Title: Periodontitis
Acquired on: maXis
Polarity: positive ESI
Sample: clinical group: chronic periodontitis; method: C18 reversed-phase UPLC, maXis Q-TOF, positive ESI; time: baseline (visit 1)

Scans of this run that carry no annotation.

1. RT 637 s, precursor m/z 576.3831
576.3849: 100 | 573.4418: 2 | 573.3857: 2 | 574.4016: 1 | 574.4389: 1 | 133.0883: 1 | 436.8736: 1 | 560.7531: 1 |
320.3352: 1 | 528.7884: 1

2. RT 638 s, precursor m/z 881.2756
471.1045: 100 | 473.1000: 70 | 472.1098: 30 | 172.1162: 20 | 475.0998: 15 | 474.1071: 14 | 286.0358: 9 | 116.0517: 9 |
184.0784: 8 | 494.5758: 6

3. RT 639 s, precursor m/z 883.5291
883.5342: 100 | 473.1044: 41 | 471.1039: 25 | 474.1064: 13 | 475.0961: 13 | 472.1100: 9 | 172.1153: 8 | 116.0516: 7 |
288.0312: 3 | 881.5316: 3

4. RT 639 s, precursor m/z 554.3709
554.3727: 100 | 294.3150: 18 | 295.3238: 8 | 308.3328: 7 | 551.6229: 6 | 124.0909: 6 | 385.3705: 6 | 102.0667: 6 |
199.1286: 5 | 552.4833: 5

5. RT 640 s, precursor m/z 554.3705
554.3721: 100 | 529.3578: 2 | 308.3332: 2 | 295.3149: 2 | 552.4805: 1 | 544.3578: 1 | 467.8426: 1 | 102.0686: 1 |
379.4515: 1 | 311.2816: 1

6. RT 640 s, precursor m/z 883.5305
883.5329: 100 | 473.1028: 37 | 471.1058: 24 | 172.1168: 13 | 475.1050: 13 | 474.1185: 13 | 472.1102: 8 | 881.5059: 8 |
881.5983: 7 | 474.0960: 7

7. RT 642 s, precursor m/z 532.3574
532.3575: 100 | 221.1338: 6 | 529.4038: 5 | 530.4113: 4 | 133.0850: 4 | 506.8115: 4 | 415.2021: 4 | 146.0994: 4 |
362.2536: 3 | 244.1366: 3

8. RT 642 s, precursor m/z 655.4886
655.4855: 100 | 317.2070: 15 | 339.2797: 6 | 520.7686: 6 | 373.2016: 5

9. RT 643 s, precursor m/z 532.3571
532.3579: 100 | 311.0852: 3 | 514.9684: 3 | 341.8563: 3 | 362.7571: 3 | 371.2619: 3 | 529.3304: 3 | 529.8682: 2 |
530.3519: 2

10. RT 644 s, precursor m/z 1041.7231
1041.7286: 100 | 1039.7903: 5 | 496.3510: 3

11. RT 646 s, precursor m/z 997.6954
997.6965: 100 | 994.6711: 5 | 993.7303: 4 | 995.7302: 4 | 897.6001: 3

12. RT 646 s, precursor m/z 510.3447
510.3444: 100 | 507.8413: 3 | 507.3314: 2 | 507.3579: 2 | 508.5751: 2 | 172.1166: 2 | 460.2521: 2 | 371.2494: 2 |
353.2343: 2 | 368.2246: 2

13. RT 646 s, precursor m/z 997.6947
997.6984: 100 | 341.2061: 5 | 994.7390: 5 | 995.6437: 5

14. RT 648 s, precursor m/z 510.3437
510.3458: 100 | 507.3647: 6 | 508.3803: 5 | 471.1014: 4 | 195.0964: 3 | 508.5923: 3 | 508.5600: 3 | 499.8369: 3 |
499.3686: 2 | 507.8417: 2

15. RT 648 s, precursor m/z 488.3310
488.3329: 100 | 485.3644: 6 | 486.4104: 4 | 240.9283: 4 | 477.8535: 4 | 486.3421: 3 | 444.8686: 2 | 428.8415: 2

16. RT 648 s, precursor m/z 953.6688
953.6778: 100 | 732.7794: 6

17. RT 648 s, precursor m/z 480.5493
480.5526: 100 | 436.8860: 7 | 162.9365: 7

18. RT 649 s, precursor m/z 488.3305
488.3330: 100 | 308.9039: 5 | 484.7111: 4 | 240.9167: 4 | 422.8178: 3 | 472.4170: 3 | 263.7750: 3 | 486.4015: 3 |
482.2585: 3 | 312.8655: 2

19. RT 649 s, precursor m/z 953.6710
953.6704: 100 | 302.1979: 6 | 564.4683: 6 | 125.0896: 6 | 361.8520: 6 | 375.1325: 6 | 951.2295: 5 | 647.4546: 5 |
949.7433: 4

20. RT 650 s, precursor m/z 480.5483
480.5505: 100 | 322.8817: 15 | 439.1454: 8

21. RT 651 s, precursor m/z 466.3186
466.3199: 100 | 463.8156: 5 | 116.0600: 5 | 360.8441: 4

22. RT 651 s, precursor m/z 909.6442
909.6465: 100 | 259.1683: 11 | 718.6787: 4 | 522.5908: 4

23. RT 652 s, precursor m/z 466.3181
466.3192: 100 | 463.3046: 5 | 152.9384: 5 | 464.2325: 4 | 463.3231: 3

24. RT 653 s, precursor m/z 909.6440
909.6455: 100 | 314.2678: 3 | 523.6426: 3 | 714.2716: 3 | 259.1681: 3 | 184.0693: 2

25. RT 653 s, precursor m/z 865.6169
865.6165: 100 | 495.5645: 8 | 184.0741: 6 | 762.6285: 5

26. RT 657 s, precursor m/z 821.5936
821.5950: 100 | 552.5305: 7 | 184.0753: 6 | 658.6889: 3 | 751.5696: 3 | 819.5218: 2 | 121.0986: 2 | 185.0874: 2 |
515.3661: 2 | 817.5336: 2

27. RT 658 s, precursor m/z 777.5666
777.5685: 100 | 184.0734: 35 | 146.9795: 12 | 577.5073: 6 | 577.5447: 6 | 775.5831: 5 | 625.9288: 5 | 494.5575: 5 |
240.9125: 5 | 341.2166: 5

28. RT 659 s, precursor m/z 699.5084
184.0742: 100 | 699.5070: 35 | 339.2957: 24 | 185.0807: 20 | 560.5035: 18 | 697.5165: 15 | 558.4732: 13 | 312.3279: 13 |
462.3035: 12 | 561.5130: 11

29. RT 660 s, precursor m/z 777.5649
777.5699: 100 | 643.2903: 5 | 184.0740: 4 | 466.3384: 3 | 644.2838: 3 | 393.2930: 2 | 220.9593: 2 | 774.5950: 2 |
181.9996: 2 | 575.8221: 2

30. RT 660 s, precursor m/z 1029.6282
643.2914: 100 | 413.2663: 32 | 644.2965: 30 | 414.2684: 7 | 645.2953: 5 | 1029.6385: 4 | 409.3270: 3 | 301.1392: 2 |
415.2645: 1 | 413.3270: 1
